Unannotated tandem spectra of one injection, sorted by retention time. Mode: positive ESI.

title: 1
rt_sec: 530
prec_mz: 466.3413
Mz: [155.010,165.091,294.316,295.318,296.317,312.326,313.326,392.297,448.315]
i: [4,6,100,20,2,22,3,4,4]

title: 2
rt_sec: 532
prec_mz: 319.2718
Mz: [91.054,93.070,95.051,95.089,105.069,113.060,117.069,121.101,129.067,131.086,133.102,134.106,135.120,139.073,145.096,147.117,165.090,171.122,176.156,185.135,189.165,199.150]
i: [6,7,52,5,9,100,6,4,4,12,8,5,4,7,7,5,15,4,4,10,4,6]

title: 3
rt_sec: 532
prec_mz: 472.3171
Mz: [132.046,134.061,153.043,160.042,178.051,179.054,196.062,197.065,220.064,238.073,316.300,317.303,354.243,372.254,454.296]
i: [3,7,4,10,43,6,100,9,5,5,3,3,2,11,2]

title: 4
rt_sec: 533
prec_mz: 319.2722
Mz: [91.055,93.070,95.050,95.087,105.071,107.087,113.061,114.065,117.071,119.089,121.101,129.071,131.086,133.102,139.077,143.085,145.103,147.116,157.104,159.117,165.092,187.149]
i: [10,7,42,5,11,6,100,4,5,5,4,5,4,5,6,4,4,4,3,4,7,3]

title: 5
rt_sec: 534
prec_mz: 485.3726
Mz: [111.046,135.115,144.083,145.083,158.119,161.068,178.058,188.077,203.122,227.106,321.276,322.280,483.306]
i: [3,5,10,4,3,3,3,4,4,3,100,35,3]

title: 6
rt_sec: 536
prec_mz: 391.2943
Mz: [91.055,109.065,123.116,135.083,137.060,138.064,149.095,152.077,161.097,163.077,164.083,165.091,166.096,175.112,176.116,177.091,178.093,189.090,191.108,192.109,203.106,205.123]
i: [3,7,3,3,100,10,3,2,3,12,6,46,5,4,3,77,7,5,20,3,3,8]

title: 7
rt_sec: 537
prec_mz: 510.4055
Mz: [81.065,86.096,98.986,104.108,105.109,124.975,125.000,143.012,154.047,155.013,181.025,184.075,185.079,240.102,292.300,311.185,329.202]
i: [2,9,5,81,4,3,17,2,2,15,4,100,7,3,2,2,3]

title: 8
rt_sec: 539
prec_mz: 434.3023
Mz: [97.105,108.045,111.120,119.086,123.119,133.103,136.040,137.045,137.135,141.129,147.120,154.051,163.151,166.050,175.150,199.112,235.244,245.227,253.258,276.161,398.277,416.282]
i: [3,6,3,4,8,6,100,5,4,21,5,33,3,4,5,5,4,4,8,6,3,4]

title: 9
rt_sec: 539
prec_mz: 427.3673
Mz: [107.089,109.103,111.080,119.087,121.104,137.095,145.102,149.098,149.134,159.119,161.136,165.092,166.096,177.162,179.109,191.110,201.165,205.124,219.176,233.191,409.344,427.361]
i: [3,4,4,3,4,6,2,2,6,3,5,100,10,5,4,2,3,12,3,2,2,2]

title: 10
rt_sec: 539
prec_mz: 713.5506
Mz: [306.283,359.256,360.257,361.257,377.265,378.272,711.434]
i: [3,100,20,3,41,6,4]

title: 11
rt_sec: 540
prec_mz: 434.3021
Mz: [95.088,107.084,108.046,109.103,110.062,123.117,133.102,136.041,137.045,141.129,147.118,154.051,161.134,169.160,175.149,235.244,245.225,253.253,263.238,276.160,398.270,416.279]
i: [7,3,5,9,3,10,4,100,11,18,5,44,3,5,4,4,5,7,4,10,5,11]

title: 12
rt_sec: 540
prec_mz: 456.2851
Mz: [97.037,119.088,123.117,147.113,149.098,165.093,177.095,179.076,190.102,201.143,203.146,255.212,333.222,437.308,438.262,439.268,440.277]
i: [3,4,4,4,5,11,4,5,3,4,3,5,3,4,100,25,5]

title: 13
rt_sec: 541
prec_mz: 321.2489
Mz: [91.056,93.071,95.050,95.087,105.071,107.085,113.061,117.070,119.087,121.102,131.087,133.102,135.118,143.086,145.102,147.118,157.102,159.120,171.119,173.133,185.133,245.224]
i: [42,23,28,19,49,24,100,25,35,56,43,46,25,23,70,30,20,44,26,28,19,31]

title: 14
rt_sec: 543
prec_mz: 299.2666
Mz: [79.056,81.070,91.055,93.072,95.087,105.071,107.086,109.102,119.087,121.100,123.118,133.102,135.119,137.132,141.129,147.118,149.137,161.136,169.160,175.151,183.174,245.228]
i: [21,51,41,18,87,52,67,92,37,30,100,62,19,15,77,45,14,29,15,15,26,27]

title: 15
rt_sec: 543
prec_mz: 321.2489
Mz: [93.071,105.070,107.087,109.101,113.060,119.087,121.104,123.118,129.071,131.088,133.103,143.087,145.102,147.117,148.126,159.120,161.130,175.150,213.163,217.111,243.208,245.226]
i: [30,47,39,42,100,74,72,34,33,57,71,43,74,47,31,39,54,55,49,35,49,29]

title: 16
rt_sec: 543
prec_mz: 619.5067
Mz: [321.240,322.244,323.247,540.007]
i: [100,21,2,4]

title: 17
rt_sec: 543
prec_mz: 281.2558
Mz: [79.057,81.071,82.075,91.055,92.057,93.071,95.087,97.101,105.072,106.076,107.086,109.068,109.102,110.108,111.118,119.086,121.103,123.118,133.103,135.119,147.119,151.111]
i: [23,28,11,66,11,12,100,11,63,21,81,15,76,19,11,46,21,36,43,26,26,12]

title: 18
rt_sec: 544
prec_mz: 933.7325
Mz: [337.206,355.216,356.219,373.227,374.230,635.455,636.459,637.462]
i: [5,32,6,16,3,100,37,8]

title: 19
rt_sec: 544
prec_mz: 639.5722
Mz: [95.087,109.102,121.102,123.118,133.102,135.118,141.128,147.118,149.133,161.134,175.150,235.243,245.228,253.254,263.238,281.248,287.274,299.258,300.262,323.295,343.221,355.215]
i: [9,11,9,13,8,10,35,8,7,8,7,7,22,29,23,27,12,100,22,18,14,8]

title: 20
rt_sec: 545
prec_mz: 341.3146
Mz: [81.071,91.055,93.070,95.086,97.102,105.071,107.086,109.102,119.087,121.103,123.117,133.102,134.105,135.118,136.122,147.118,149.134,161.134,175.150,189.165,321.213,337.203]
i: [32,45,68,99,18,74,63,69,45,100,17,53,11,92,18,32,36,30,28,11,16,29]

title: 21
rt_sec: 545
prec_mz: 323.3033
Mz: [81.071,91.055,93.071,95.087,97.102,105.070,107.087,109.102,113.061,119.086,121.102,122.104,123.118,133.102,135.117,137.137,147.120,149.132,161.133,175.150,191.179,305.286]
i: [14,31,56,100,15,40,44,59,18,30,64,11,23,49,48,11,30,21,23,11,11,11]

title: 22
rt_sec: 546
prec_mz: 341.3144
Mz: [81.071,91.055,93.071,95.086,105.071,107.087,109.102,119.087,121.102,122.106,123.117,133.102,135.118,136.124,147.118,149.133,161.134,163.149,175.150,191.182,287.276,305.283]
i: [27,47,72,99,57,75,71,42,100,15,18,49,68,10,34,25,29,11,22,12,12,9]

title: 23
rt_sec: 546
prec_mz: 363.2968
Mz: [95.091,98.976,116.986,133.018,133.103,134.994,153.063,153.112,160.120,169.124,172.131,178.131,187.140,199.136,219.106,229.109,303.195,321.209,322.213,323.221,325.209,339.222]
i: [38,69,44,30,25,31,27,29,59,37,26,53,27,48,25,27,31,96,100,35,52,32]

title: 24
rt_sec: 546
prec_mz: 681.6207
Mz: [95.086,107.087,109.102,119.087,121.102,123.118,133.102,135.118,137.133,147.118,149.134,161.134,163.150,175.150,189.165,191.180,205.197,287.274,288.278,305.285,323.295,324.298]
i: [30,18,32,13,52,21,20,51,15,21,26,23,14,24,16,19,21,63,14,42,100,21]

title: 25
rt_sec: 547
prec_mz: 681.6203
Mz: [93.071,95.087,107.087,109.102,121.102,123.118,133.102,135.118,137.134,147.117,149.134,161.134,163.149,175.149,189.165,191.181,205.197,287.274,288.277,305.285,323.295,324.298]
i: [13,36,23,36,58,22,25,56,14,23,28,26,15,28,15,22,21,60,14,42,100,23]

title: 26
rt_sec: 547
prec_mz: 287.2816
Mz: [81.071,91.056,93.071,95.086,105.070,107.087,109.102,119.085,121.102,133.102,135.117,136.122,147.118,149.134,161.133,175.150,177.164,189.165,191.181,203.183,205.197,231.212]
i: [16,88,40,39,51,91,41,55,100,64,61,15,67,30,36,55,19,19,16,13,16,15]

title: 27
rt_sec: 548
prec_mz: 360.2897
Mz: [95.087,98.977,123.117,134.992,151.114,153.008,160.121,162.116,166.123,169.126,172.122,178.132,181.126,187.133,190.132,199.136,229.107,303.199,321.212,322.210,323.231,339.220]
i: [30,57,13,10,21,12,27,12,17,33,14,70,38,16,54,15,12,18,100,15,13,23]

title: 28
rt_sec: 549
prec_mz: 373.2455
Mz: [91.058,113.060,114.065,125.021,129.076,134.098,159.123,165.090,181.118,273.220,291.230,292.236,317.136,338.947,347.192,348.192]
i: [18,100,18,42,14,20,21,22,14,23,36,21,18,16,15,16]

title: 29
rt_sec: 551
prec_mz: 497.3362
Mz: [98.985,147.119,155.012,165.050,165.094,173.022,184.071,229.048,269.086,291.156,311.188,321.219,354.070,373.233,495.343]
i: [40,4,100,5,3,11,5,14,3,3,3,3,3,3,3]

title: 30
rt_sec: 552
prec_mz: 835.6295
Mz: [125.020,143.088,184.076,321.277,343.166,355.214,373.233,374.237,483.345,484.277,484.349,485.268,485.361,486.315,486.359,487.287,487.367,491.211,519.311,535.281,541.277]
i: [5,3,6,7,3,8,27,14,4,3,54,3,100,4,22,4,4,6,4,4,4]

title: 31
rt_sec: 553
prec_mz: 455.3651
Mz: [109.098,119.089,123.119,135.115,137.051,164.150,171.114,173.137,175.150,187.147,189.127,189.165,191.182,201.159,219.183,221.162,235.175,261.175,337.203,355.220,427.354,437.340]
i: [46,43,50,61,46,48,52,59,96,90,67,52,76,50,43,47,100,46,56,64,68,88]

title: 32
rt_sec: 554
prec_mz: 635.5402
Mz: [107.085,137.059,143.000,231.096,251.166,295.191,297.073,313.170,321.124,321.239,322.245,337.202,337.271,338.276,339.229,355.204,356.229,373.221,423.269,423.299,575.323,576.339]
i: [3,4,3,5,3,4,4,4,3,100,25,6,43,6,7,8,4,4,3,4,3,4]

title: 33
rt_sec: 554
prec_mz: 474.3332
Mz: [132.044,134.061,153.043,160.039,178.051,179.052,196.062,197.063]
i: [4,9,7,12,51,5,100,9]

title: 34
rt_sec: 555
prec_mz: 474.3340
Mz: [132.045,134.061,153.043,160.040,178.051,179.054,180.065,196.062,197.065]
i: [5,11,6,15,65,5,2,100,10]

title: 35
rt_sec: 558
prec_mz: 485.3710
Mz: [98.969,133.104,135.003,148.077,153.054,186.067,187.071,187.152,204.076,214.062,231.126,232.061,265.278,316.296,317.317,319.253,321.278,322.283,323.279,342.318,402.161,483.364]
i: [3,4,4,3,3,3,10,5,5,5,3,3,3,11,7,4,100,29,4,4,4,6]

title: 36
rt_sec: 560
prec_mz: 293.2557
Mz: [77.040,79.055,81.070,91.055,95.087,105.071,109.101,117.071,119.083,121.065,121.102,123.117,135.116,145.103,147.116,149.135,159.118,161.131,163.145,173.131,201.166,243.214]
i: [9,10,14,26,100,19,52,12,10,8,19,12,15,22,12,22,16,10,9,20,9,10]

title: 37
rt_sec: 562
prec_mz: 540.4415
Mz: [81.069,84.083,86.099,98.987,102.092,123.117,179.080,184.070,256.264,283.262,284.266,300.291,301.294,303.228,311.308,340.321,341.279,341.327,342.327,366.338,367.337,538.384]
i: [4,4,3,2,7,9,3,10,5,52,9,3,3,2,3,100,3,22,6,7,2,4]

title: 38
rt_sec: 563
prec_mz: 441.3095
Mz: [98.977,116.986,137.126,149.135,153.012,159.114,161.134,165.090,189.126,205.140,293.176,311.198,333.215,335.189,340.322,351.220,375.212,379.190,428.252]
i: [68,39,27,53,55,32,32,100,26,29,34,34,26,64,28,34,29,24,24]

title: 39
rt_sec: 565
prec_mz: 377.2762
Mz: [95.090,98.976,99.977,108.046,116.984,121.104,134.997,153.010,167.000,187.026,295.196,314.181,335.187,337.190,352.233]
i: [62,100,86,40,37,50,91,83,57,40,53,54,51,54,39]

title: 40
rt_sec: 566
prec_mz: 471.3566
Mz: [100.076,101.080,171.152,173.053,174.062,178.052,196.062,213.091,321.276,322.282,356.332,377.233,433.351,469.336]
i: [12,7,17,11,9,11,26,30,100,31,18,9,7,19]

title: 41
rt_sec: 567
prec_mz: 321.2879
Mz: [79.055,81.071,87.046,91.055,93.071,95.050,95.086,105.070,107.087,109.102,113.060,117.069,119.086,121.103,123.082,123.119,131.085,133.102,135.118,145.102,147.117,161.133]
i: [10,16,9,45,41,12,100,45,40,46,31,12,30,28,11,11,28,32,19,24,13,9]

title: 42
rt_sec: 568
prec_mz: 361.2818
Mz: [82.067,92.061,96.093,98.975,102.970,109.101,116.987,120.980,128.966,133.020,134.998,135.115,136.041,153.017,168.124,177.042,198.128,247.172,291.102,321.286]
i: [10,11,12,100,11,15,46,13,11,11,15,14,12,12,11,13,24,12,17,11]

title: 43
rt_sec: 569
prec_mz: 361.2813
Mz: [81.070,93.070,95.086,98.977,100.969,107.081,108.088,115.006,116.986,120.980,134.995,149.133,153.134,187.981,189.123,198.125,203.058,322.282,335.222,336.227,337.228,359.264]
i: [16,14,14,100,8,12,9,14,41,12,43,13,8,9,21,25,10,8,14,17,9,9]

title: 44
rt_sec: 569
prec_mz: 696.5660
Mz: [189.123,198.128,358.264,358.765,359.266,359.769,360.261,361.271,362.275,377.236]
i: [15,29,100,46,13,2,2,99,9,8]

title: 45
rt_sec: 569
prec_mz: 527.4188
Mz: [95.086,98.976,109.102,116.987,134.998,168.117,177.126,189.123,190.125,191.119,198.129,199.130,207.130,232.059,321.279,335.224,358.263,358.764,359.267,377.236,378.238,379.247]
i: [2,18,3,6,4,2,4,100,3,3,89,4,3,2,7,9,63,17,8,34,11,2]

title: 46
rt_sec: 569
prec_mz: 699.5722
Mz: [189.123,198.128,358.263,358.765,359.267,361.271,362.275,363.278,377.235]
i: [6,12,31,18,5,100,21,3,3]

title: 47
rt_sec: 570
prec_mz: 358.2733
Mz: [93.070,95.088,98.976,107.089,109.101,116.986,119.085,121.102,133.103,134.996,153.007,168.120,175.044,177.121,180.116,189.124,198.127,263.242,321.274,335.225,337.196,353.237]
i: [9,26,100,7,14,28,8,15,15,21,10,7,7,10,9,36,13,8,12,11,6,10]

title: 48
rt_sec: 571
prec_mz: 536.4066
Mz: [98.977,113.062,116.990,135.116,184.075,189.123,191.021,198.128,241.040,255.059,263.237,297.102,321.281,322.280,337.200,358.259,358.765,366.262,377.239,378.239,393.206,395.210]
i: [19,19,26,23,21,100,20,76,26,18,19,19,49,34,19,22,24,22,57,23,41,35]

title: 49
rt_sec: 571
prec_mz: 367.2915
Mz: [98.976,116.987,131.002,140.990,149.011,153.006,167.024,173.982,179.037,183.010,183.031,185.029,189.124,197.048,198.022,198.126,203.018,241.040,319.194,321.277,335.224,337.205]
i: [100,26,84,22,97,30,85,28,26,27,33,27,64,35,22,35,26,23,25,26,28,55]

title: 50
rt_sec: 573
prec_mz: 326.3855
Mz: [91.058,186.222,187.226,234.901]
i: [22,100,20,7]

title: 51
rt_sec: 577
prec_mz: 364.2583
Mz: [79.056,91.052,105.071,108.043,109.104,110.058,119.084,121.102,133.103,135.119,136.041,147.114,164.030,173.133,175.143,189.160,211.210,217.191,259.241,276.153,320.257,346.243]
i: [6,11,15,39,8,15,17,7,8,8,100,8,8,7,13,8,10,8,7,7,11,14]

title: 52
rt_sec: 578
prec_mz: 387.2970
Mz: [98.977,109.104,113.064,123.083,151.078,155.094,160.090,165.089,173.099,175.073,175.114,176.086,176.117,177.065,177.092,190.104,191.107,192.110,193.120,205.120,225.042,329.199]
i: [7,6,5,7,40,5,7,5,8,5,19,9,7,5,23,7,100,13,6,17,7,5]

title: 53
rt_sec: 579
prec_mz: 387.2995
Mz: [81.067,123.080,135.086,138.051,149.091,151.076,152.076,161.100,162.068,163.113,173.096,175.113,176.083,177.092,187.023,189.126,191.108,192.110,205.124,206.128,225.049,329.198]
i: [5,11,4,4,4,44,7,5,5,7,8,19,14,25,4,13,100,11,19,4,5,8]

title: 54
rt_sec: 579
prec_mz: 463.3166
Mz: [119.084,149.095,151.078,164.084,165.092,166.095,170.994,189.007,191.001,199.029,203.023,203.102,205.022,211.048,217.125,280.083,309.132,311.133,403.280,426.352,445.366,461.212]
i: [3,7,9,7,100,18,4,5,3,4,5,3,5,3,5,3,5,3,17,3,3,6]

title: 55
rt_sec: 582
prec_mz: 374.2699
Mz: [91.058,95.083,107.085,109.101,119.083,121.103,131.003,133.099,136.036,149.013,161.133,163.153,167.023,175.148,245.229,263.240,319.191,320.197,337.206,338.211,339.205,355.214]
i: [4,9,3,9,4,6,13,5,3,18,4,4,18,4,4,5,24,5,100,19,5,9]

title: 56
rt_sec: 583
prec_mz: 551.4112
Mz: [95.086,109.099,123.115,131.004,149.012,167.022,197.120,223.049,243.143,263.238,264.242,319.193,320.198,337.205,337.274,338.207,355.215,356.222,374.255,374.757,393.233,394.235]
i: [7,5,4,16,18,15,25,5,5,18,5,20,4,100,13,19,9,4,15,7,7,5]

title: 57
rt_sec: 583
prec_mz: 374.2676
Mz: [91.055,93.069,95.086,98.974,119.086,131.002,133.101,135.117,149.013,163.152,167.024,223.051,245.227,263.237,319.193,320.196,337.205,337.276,338.208,339.207,355.217,356.218]
i: [2,3,7,3,3,16,2,4,28,4,21,3,5,6,30,7,100,2,19,3,9,2]

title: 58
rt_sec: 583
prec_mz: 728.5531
Mz: [149.013,167.023,197.120,206.125,243.144,263.238,319.195,337.204,337.272,338.209,374.257,374.759,375.256,375.762,376.256,377.265,378.268,393.231]
i: [3,3,13,6,7,4,4,18,5,4,74,33,16,3,3,100,9,5]

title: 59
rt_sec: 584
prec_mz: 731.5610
Mz: [197.120,243.143,337.204,374.258,374.759,375.256,376.255,377.265,378.269,379.270]
i: [4,3,6,18,8,6,2,100,23,3]

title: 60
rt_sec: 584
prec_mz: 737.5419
Mz: [109.101,135.118,151.147,161.133,163.147,243.018,245.014,245.224,246.230,257.033,263.238,264.240,271.052,299.079,313.096,335.167,336.171,337.273,409.193,411.203,412.208,413.204]
i: [12,12,12,12,14,16,12,39,12,19,100,22,15,11,27,74,15,45,25,71,20,27]

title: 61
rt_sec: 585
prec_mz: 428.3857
Mz: [85.030,86.030,95.087,98.976,132.957,135.082,144.101,151.076,165.096,176.991,177.091,177.171,191.082,191.107,205.117,285.280,311.293,319.197,337.206,338.210,369.303,370.296]
i: [100,20,14,13,17,14,68,42,21,15,30,13,13,44,28,16,90,16,77,38,41,27]

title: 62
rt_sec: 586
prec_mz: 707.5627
Mz: [184.073,353.264,354.270,375.166,375.250,376.254,377.263,378.268,379.271]
i: [2,31,9,2,100,26,46,11,3]

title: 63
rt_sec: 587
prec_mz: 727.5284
Mz: [375.180,375.250,376.253,377.262]
i: [2,100,21,16]

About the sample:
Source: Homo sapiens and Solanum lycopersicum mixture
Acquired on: maXis
Study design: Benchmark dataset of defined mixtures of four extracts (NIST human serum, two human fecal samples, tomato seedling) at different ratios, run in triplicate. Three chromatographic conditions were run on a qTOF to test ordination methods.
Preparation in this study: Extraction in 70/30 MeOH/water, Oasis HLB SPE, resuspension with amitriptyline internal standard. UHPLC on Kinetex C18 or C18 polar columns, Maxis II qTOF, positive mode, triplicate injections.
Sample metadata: material: mixture of human serum (NIST SRM 1950), human fecal extracts and tomato seedling extract; extract: 70/30 methanol/water, SPE Oasis HLB; serum percent: 50
Title: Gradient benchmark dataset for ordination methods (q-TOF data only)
